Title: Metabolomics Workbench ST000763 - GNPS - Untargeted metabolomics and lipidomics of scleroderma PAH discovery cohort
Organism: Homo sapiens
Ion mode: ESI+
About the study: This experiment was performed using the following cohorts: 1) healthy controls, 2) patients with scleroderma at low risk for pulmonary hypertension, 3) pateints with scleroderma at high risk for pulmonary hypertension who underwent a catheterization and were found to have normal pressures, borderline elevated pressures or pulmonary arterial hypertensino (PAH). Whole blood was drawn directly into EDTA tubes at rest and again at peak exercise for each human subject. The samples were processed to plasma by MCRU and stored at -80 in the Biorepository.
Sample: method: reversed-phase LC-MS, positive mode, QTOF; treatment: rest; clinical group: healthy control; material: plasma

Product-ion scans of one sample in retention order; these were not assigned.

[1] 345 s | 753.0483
Very strong	703.5740, 725.5527
Strong	184.0735, 666.4833, 753.0529
Medium	542.4939, 619.4678, 704.5776, 726.5587, 743.4604
Weak	667.4867

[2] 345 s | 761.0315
Very strong	703.5764, 761.0366
Strong	184.0739
Medium	478.3297
Weak	444.2245, 462.7978, 502.4976, 520.5106, 524.2922, 524.3148, 597.4905, 632.9155, 682.4474, 731.4950

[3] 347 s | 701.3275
Very strong	184.0738
Medium	415.3291, 520.5062, 684.4905
Weak	125.0008, 414.3257, 521.5031, 549.3918, 683.5551, 695.5289

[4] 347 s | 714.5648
Very strong	703.5707
Strong	184.0736, 542.4885, 573.4879, 666.4766, 704.5771
Medium	667.4864
Weak	543.4974

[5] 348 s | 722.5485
Very strong	722.5470
Medium	502.4991, 520.5076, 693.0096
Weak	184.0733, 280.2647, 462.7952, 503.5042, 521.5135, 652.4453, 682.4432, 693.5135, 720.2526

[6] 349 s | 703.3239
Very strong	184.0735
Strong	685.5624
Medium	125.0010, 701.3297
Weak	86.0989

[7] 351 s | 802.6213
Very strong	744.5511
Strong	184.0740, 219.1749, 220.1781, 782.5674
Medium	619.4687, 743.4561, 785.5231

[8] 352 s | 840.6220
Very strong	782.5677
Strong	840.6130
Medium	184.0735

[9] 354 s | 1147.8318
Very strong	1147.8287
Strong	751.5682
Medium	752.5720, 778.5232, 804.5455
Weak	568.4971, 692.5004, 725.5648, 729.5792, 753.5513, 753.5837, 756.5673, 757.5505, 782.5602, 783.5875, 805.5554, 828.5262, 828.5621

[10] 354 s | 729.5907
Very strong	184.0720, 729.5848
Strong	711.5769
Medium	124.9997, 184.8562, 184.9610, 185.1666, 727.2606
Weak	86.0976, 166.0625, 185.0639, 528.5121, 652.5023

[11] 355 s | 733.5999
Very strong	184.0727
Strong	185.0761
Medium	124.9996, 731.2100
Weak	186.0769

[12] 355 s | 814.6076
Very strong	756.5497
Strong	184.0727
Medium	673.5113
Weak	629.5440, 754.5504

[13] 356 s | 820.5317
Very strong	733.5542
Strong	184.0732, 732.5501, 761.4523
Weak	385.2705, 627.5275

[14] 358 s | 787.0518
Very strong	787.0541
Strong	184.0733, 729.5837
Medium	185.0754, 478.3250, 550.3278
Weak	186.0781, 472.2439, 476.3039, 623.4968, 646.4821, 708.4808, 728.4725, 744.5068, 754.5323, 755.5626, 757.5190, 766.5330

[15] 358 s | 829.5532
Very strong	829.5536
Strong	770.4796
Medium	646.4893
Weak	146.9820, 184.0740, 624.5065, 645.4856, 769.4764, 771.5756

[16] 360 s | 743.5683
Very strong	743.5745
Strong	732.5557
Medium	184.0728, 684.4672, 695.4680
Weak	185.0756, 571.4766, 602.5012, 602.5274, 732.5966, 733.5372, 733.5740

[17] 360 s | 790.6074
Very strong	732.5547
Strong	184.0736, 369.3524
Medium	404.3888
Weak	649.5236

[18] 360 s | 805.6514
Very strong	184.0731
Strong	622.4863, 782.5681
Medium	413.2680, 414.2646, 621.4910, 645.4844, 732.5535, 745.4615, 746.4700, 746.4948, 769.4857, 783.5688, 787.6174, 803.9938
Weak	415.2647, 441.2477

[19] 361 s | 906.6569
Very strong	629.5418
Strong	627.5363, 628.5392, 806.5682, 889.5669
Medium	342.3087, 807.5728
Weak	184.0729, 341.3064

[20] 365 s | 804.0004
Very strong	621.4827, 745.4763
Strong	184.0733, 758.5671, 782.5645, 783.5712, 784.5720
Medium	146.9813, 599.5004
Weak	185.0771, 489.2357, 801.9844

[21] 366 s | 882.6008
Very strong	782.5692, 882.5914
Strong	184.0718, 783.5712
Weak	605.5464, 758.5510, 784.5644

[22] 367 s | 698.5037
Very strong	681.4708
Strong	119.0856, 698.4980
Medium	547.3959
Weak	413.3250

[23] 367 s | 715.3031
Very strong	184.0712, 574.4951
Medium	185.0756

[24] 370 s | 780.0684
Very strong	758.5677, 759.5721, 760.5734
Strong	184.0732, 597.4805, 721.4734
Medium	185.0758, 575.5040
Weak	146.9812, 761.5793

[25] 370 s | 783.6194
Very strong	184.0730
Strong	185.0757
Medium	125.0003, 781.0703
Weak	86.0982, 496.3394, 497.3422

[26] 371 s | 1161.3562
Very strong	758.5676, 780.5472, 782.5671, 1161.3392
Strong	184.0730, 759.5714, 781.5519, 783.5724, 804.5505, 805.5509, 806.5649
Medium	721.4825, 745.4615, 760.5715
Weak	722.4821, 784.5878, 806.5227, 807.5854

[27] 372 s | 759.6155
Very strong	184.0727
Strong	185.0750, 757.1475
Medium	86.0984, 125.0005, 184.9611, 497.3437
Weak	184.8567, 496.3391, 576.5052

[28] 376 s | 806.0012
Very strong	184.0731, 747.4880, 784.5813, 785.5843, 786.5889
Strong	623.4982
Medium	185.0758, 601.5145
Weak	146.9811, 803.9948

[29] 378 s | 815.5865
Very strong	630.5535
Strong	759.5700
Medium	184.0730, 504.3446, 629.5462, 808.5801
Weak	502.3282, 526.3318, 632.5096, 674.4264, 756.5075, 784.5943, 798.5323, 807.5770

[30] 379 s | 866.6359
Very strong	808.5828
Strong	866.6291
Medium	184.0731

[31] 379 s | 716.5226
Very strong	575.5018, 716.5314
Medium	184.0736

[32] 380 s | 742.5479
Very strong	601.5090
Medium	184.0736, 314.2768, 599.5023, 600.5067
Weak	313.2751, 315.2805

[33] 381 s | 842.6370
Very strong	784.5817
Strong	842.6302
Medium	184.0730

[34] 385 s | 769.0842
Very strong	580.5370
Strong	579.5331
Medium	184.0728, 752.5468
Weak	185.0758, 751.5479

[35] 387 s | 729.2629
Very strong	184.0716
Medium	125.0017, 548.5334

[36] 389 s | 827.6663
Very strong	769.5911, 827.6562
Strong	184.0738
Medium	768.5909
Weak	463.3309

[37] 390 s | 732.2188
Very strong	184.0734
Strong	185.0765
Medium	714.5983
Weak	125.0002, 730.2744

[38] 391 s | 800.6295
Very strong	184.0731, 742.5677
Strong	185.0765
Medium	186.0768, 760.5830, 761.5852, 768.5864, 772.5805, 773.5846, 790.5696
Weak	387.2854, 792.5925

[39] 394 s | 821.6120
Very strong	821.6169
Medium	184.0738, 763.5942
Weak	185.0764, 186.0764, 638.5151, 762.4638, 762.5001, 762.5881, 783.5507, 804.5652

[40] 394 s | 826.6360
Very strong	768.5939, 826.6432
Strong	184.0732
Medium	641.5515, 766.5738
Weak	185.0836, 685.5555, 766.6116, 808.6639

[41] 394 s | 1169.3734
Very strong	760.5848
Strong	761.5876, 782.5626, 783.5657, 784.5797
Medium	184.0739, 768.5790, 785.5884, 794.6001, 795.6066, 810.5744, 816.5704, 816.5982, 817.5748, 817.6064, 818.5894, 1169.3871
Weak	783.6052

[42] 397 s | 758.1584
Very strong	184.0736
Medium	185.0765
Weak	125.0001, 740.6144

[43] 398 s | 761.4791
Very strong	184.0730
Strong	185.0754, 759.1591
Medium	86.0981, 125.0003, 184.9617
Weak	496.3397, 497.3444, 578.5228

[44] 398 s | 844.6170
Very strong	844.6206
Strong	184.0738, 786.5977, 835.6022, 836.6033
Medium	761.5882, 834.6003, 837.6069
Weak	185.0764, 219.1737, 757.6165, 760.5832, 785.5447, 838.6144

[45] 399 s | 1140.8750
Very strong	760.5806, 761.5969
Medium	184.0726, 387.3033, 750.5480, 835.5874
Weak	760.6308, 782.5653, 834.6033

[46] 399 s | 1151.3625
Very strong	760.5860, 782.5563
Strong	761.5832, 761.6055, 1151.3528
Medium	184.0735, 723.4948, 748.5707, 755.5948, 759.5551, 768.5940, 783.5862, 783.6396, 794.6002, 834.6033, 835.6119
Weak	722.5137, 808.5822

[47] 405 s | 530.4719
Very strong	495.4441
Strong	257.2083, 313.2745, 530.4733
Medium	285.2461
Weak	513.4330, 513.4555

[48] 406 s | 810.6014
Very strong	810.5952
Strong	184.0721
Medium	808.0120
Weak	86.0979, 124.9999, 184.8563, 184.9606, 185.0689, 185.1670, 506.3574, 524.3695, 526.3273

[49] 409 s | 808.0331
Very strong	625.5133, 749.5071, 786.5998, 787.6016
Strong	184.0735, 788.6028
Medium	603.5312
Weak	146.9823, 185.0768

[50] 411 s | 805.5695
Very strong	805.5709
Strong	184.0728, 746.5266, 747.6027
Medium	185.0752, 502.3251, 506.3566, 622.5564, 718.5668
Weak	186.0765, 414.2695, 603.5287, 620.5600, 622.4772, 775.5995, 786.5998, 787.6559, 797.5781

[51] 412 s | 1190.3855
Very strong	1190.3771
Strong	786.5971, 808.5820
Medium	184.0733, 613.5124, 774.5911, 787.5948, 796.5940, 797.5760, 809.5842
Weak	744.5777, 749.5182, 787.6284, 794.6143, 808.6224, 810.5872, 810.6307, 819.6113

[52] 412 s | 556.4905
Very strong	521.4544
Strong	339.2891, 556.4888
Medium	257.2108, 283.2252, 285.2428, 311.2581, 313.2750, 539.4624
Weak	371.2231

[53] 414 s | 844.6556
Very strong	786.5977
Strong	184.0728, 788.6027
Weak	744.5861, 787.6004

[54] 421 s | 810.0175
Very strong	184.0727
Strong	784.5789, 785.5875
Medium	651.5238, 725.5065, 750.4947, 760.6260, 762.5973
Weak	124.9997, 722.5389, 723.5295, 763.6082, 764.6035, 775.5150, 775.5483, 782.6160, 785.6229, 791.6441

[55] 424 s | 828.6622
Very strong	770.6024, 828.6567
Strong	184.0737

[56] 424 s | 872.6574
Very strong	872.6481
Medium	184.0738, 785.6529, 814.6222
Weak	185.0771, 771.6119, 772.6177, 813.5488, 813.6204

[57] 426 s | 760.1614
Very strong	184.0730
Strong	185.0761
Medium	742.6288
Weak	125.0002, 758.2107

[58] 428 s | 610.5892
Very strong	610.5825
Strong	575.4905
Medium	59.0633, 311.2606, 312.2602, 338.2715, 339.2752, 593.5063
Weak	220.2214, 264.2737, 309.2420, 313.2636, 337.2731, 339.3000, 369.3559, 501.4621, 534.5292, 534.5521

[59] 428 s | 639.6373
Very strong	639.6359
Strong	88.1133, 534.5280
Medium	264.2683, 552.5367, 622.3120
Weak	454.1173, 510.1866, 516.5145, 566.2528, 579.3862, 622.3967

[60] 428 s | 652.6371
Very strong	535.5285, 553.5383, 652.6390
Strong	101.1104, 264.2621, 265.2715, 617.5257
Medium	100.1152, 283.2567, 534.4907, 534.5115, 534.5380, 552.5287, 617.6011
Weak	336.2451
